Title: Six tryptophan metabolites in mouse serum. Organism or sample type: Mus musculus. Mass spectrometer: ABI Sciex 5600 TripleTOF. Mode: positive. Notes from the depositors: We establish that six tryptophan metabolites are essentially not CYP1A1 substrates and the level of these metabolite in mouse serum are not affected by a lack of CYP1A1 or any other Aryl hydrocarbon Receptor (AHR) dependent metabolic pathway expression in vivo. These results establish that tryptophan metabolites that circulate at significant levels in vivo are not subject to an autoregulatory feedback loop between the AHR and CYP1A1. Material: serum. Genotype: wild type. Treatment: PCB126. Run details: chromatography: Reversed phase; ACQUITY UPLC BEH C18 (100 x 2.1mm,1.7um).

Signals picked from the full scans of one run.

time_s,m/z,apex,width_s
827,622.4188,1.5e3,24
829,498.3294,1.3e3,21
829,557.3535,1.0e3,17
832,539.3786,2.1e3,17
832,567.3721,2.1e3,52
832,533.3228,1.3e3,31
841,500.3794,1.9e3,10
844,602.4316,2.2e3,10
844,396.2599,2.2e3,19
844,485.3564,1.9e3,17
844,495.3142,1.6e3,33
844,301.1634,1.5e3,14
844,309.1304,9.6e2,12
846,560.8814,1.3e3,12
846,337.2260,1.3e3,26
846,470.3309,1.3e3,14
848,677.9559,1.1e3,12
848,697.9892,1.1e3,10
851,271.1522,2.1e3,17
851,447.2921,1.9e3,14
851,584.4052,1.9e3,19
851,475.2866,1.8e3,17
851,618.2465,1.3e3,14
853,586.4159,2.2e3,121
853,528.3764,2.2e3,17
853,727.4818,2.0e3,19
853,315.1749,1.8e3,14
853,279.2310,1.7e3,21
853,215.1217,1.4e3,31
853,126.9606,9.9e2,17
855,642.4533,2.3e3,14
855,699.4870,1.6e3,12
855,213.1094,1.3e3,17
855,443.3390,9.4e2,12
858,655.4614,1.5e3,21
860,278.1331,1.8e3,24
860,387.2401,1.7e3,26
860,612.4094,1.6e3,21
867,542.3159,1.8e3,14
867,614.4135,1.6e3,45
867,299.1473,1.3e3,55
870,788.9939,2.3e3,31
870,425.3085,2.2e3,36
870,587.4259,1.9e3,19
870,529.3281,1.7e3,21
870,459.2492,1.6e3,14
870,126.9617,1.6e3,93
870,359.2058,1.4e3,12
872,368.2691,1.1e3,67
874,104.1068,1.5e3,29
874,626.4128,1.2e3,12
877,563.3683,1.7e3,21
877,409.2858,1.4e3,17
877,565.4102,9.9e2,24
879,562.3094,2.2e3,12
879,644.2638,1.9e3,19
879,273.6669,1.7e3,17
879,715.5137,1.4e3,21
879,597.4271,7.8e2,12
882,743.5169,1.7e3,64
882,639.4361,1.5e3,17
882,844.9856,1.5e3,10
882,526.8061,1.3e3,19
884,553.3181,2.1e3,40
884,672.4520,2.1e3,21
884,655.4622,2.0e3,19
884,568.3805,1.8e3,21
884,432.2797,1.4e3,19
884,449.2889,1.4e3,14
884,595.4088,1.2e3,19
884,687.4756,8.6e2,50
886,714.4761,1.9e3,19
886,535.3536,1.8e3,17
886,395.2201,1.2e3,31
886,226.1812,1.1e3,12
886,371.3185,9.8e2,12
889,335.1256,2.1e3,33
889,337.2280,1.7e3,24
889,468.3196,1.5e3,21
889,556.1739,1.5e3,10
889,584.4104,1.5e3,29
889,417.2461,1.4e3,74
889,297.2439,1.4e3,12
889,373.0992,1.2e3,17
889,503.3262,1.2e3,21
889,115.9628,7.2e2,14
889,85.9405,7.0e2,17
889,611.3666,6.8e2,19
889,84.9942,6.3e2,71
889,438.3801,4.8e2,17
891,481.3021,1.7e3,24
891,460.3264,1.3e3,7
891,663.4401,1.2e3,14
891,279.2311,9.6e2,14
891,421.2342,9.5e2,38
891,638.4564,8.7e2,26
891,673.4514,7.5e2,10
891,305.2460,6.2e2,14
891,660.4731,5.9e2,10
893,616.4524,2.0e3,24
893,281.2471,1.5e3,26
893,581.3583,1.5e3,24
893,554.3601,1.1e3,12
893,517.3004,9.9e2,12
893,561.1320,8.9e2,10
893,499.3689,8.0e2,10
893,347.2450,7.7e2,33
898,594.4312,9.6e2,10
898,744.5126,8.0e2,10
901,613.4238,8.2e2,17
901,596.9095,7.0e2,19
901,241.1044,6.4e2,12
901,308.2067,4.7e2,36
901,322.2422,4.6e2,21
903,301.1619,1.9e3,71
903,465.3145,1.6e3,14
903,527.4016,1.5e3,26
903,539.3871,1.2e3,17
903,506.3612,1.1e3,10
903,702.5015,9.4e2,36
903,436.2545,9.4e2,74
903,614.4498,8.5e2,24
903,503.3193,8.3e2,31
903,637.4513,7.8e2,33
903,162.0762,6.5e2,40
903,140.0678,5.8e2,21
903,136.1112,5.6e2,43
905,553.3590,1.6e3,64
905,689.4919,1.5e3,14
905,305.1547,1.3e3,24
905,620.3679,1.3e3,7
905,594.3114,1.2e3,14
905,572.4127,1.1e3,24
905,415.2300,9.7e2,57
905,529.8809,9.3e2,24
905,514.3572,8.9e2,29
905,531.3122,8.7e2,19
905,540.3751,8.3e2,26
905,297.2416,8.2e2,17
905,374.2238,8.2e2,38
905,432.2709,7.8e2,43
905,482.3006,7.8e2,31
905,556.3987,7.5e2,14
905,473.2720,7.4e2,31
905,621.4172,7.4e2,36
905,707.4581,7.3e2,26
905,299.2583,7.2e2,26
905,561.3599,5.4e2,36
905,158.9612,5.4e2,40
905,379.2350,4.8e2,14
908,396.2616,1.7e3,55
908,482.3312,1.6e3,19
908,563.3765,1.6e3,12
908,436.3055,1.6e3,17
908,633.3853,1.4e3,21
908,285.1315,1.4e3,78
908,279.1809,1.3e3,31
908,597.4179,1.2e3,26
908,368.2646,1.2e3,29
908,571.3895,1.2e3,12
908,319.1622,1.1e3,26
908,338.3415,1.0e3,57
908,319.2204,9.4e2,29
908,388.2495,8.9e2,19
908,574.8947,8.8e2,12
908,266.1726,7.9e2,29
908,667.4804,7.7e2,19
908,418.2512,7.3e2,24
908,383.3303,6.9e2,17
908,141.9582,5.1e2,59
908,186.2216,5.0e2,62
908,349.1868,4.8e2,21
908,615.4145,4.6e2,36
910,283.2251,2.1e3,7
910,298.3108,2.0e3,19
910,642.4478,1.8e3,268
910,343.1730,1.5e3,45
910,243.1199,1.4e3,71
910,445.2797,1.3e3,33
910,443.3361,1.3e3,26
910,593.3943,1.3e3,14
910,480.3350,1.3e3,14
910,357.1890,1.1e3,71
910,329.1573,1.1e3,64
910,413.2658,1.0e3,40
910,663.4286,1.0e3,31
910,429.2479,8.7e2,26
910,581.3915,8.3e2,29
910,365.2604,8.2e2,33
910,310.2296,8.0e2,33
910,271.2632,7.7e2,24
910,463.3282,7.6e2,31
910,455.3053,7.6e2,33
910,184.0580,6.5e2,38
910,313.1425,5.8e2,21
910,100.9564,4.5e2,38
910,90.5065,4.2e2,64
912,327.2507,2.2e3,12
912,501.3806,6.4e2,26
915,335.2201,4.2e2,19
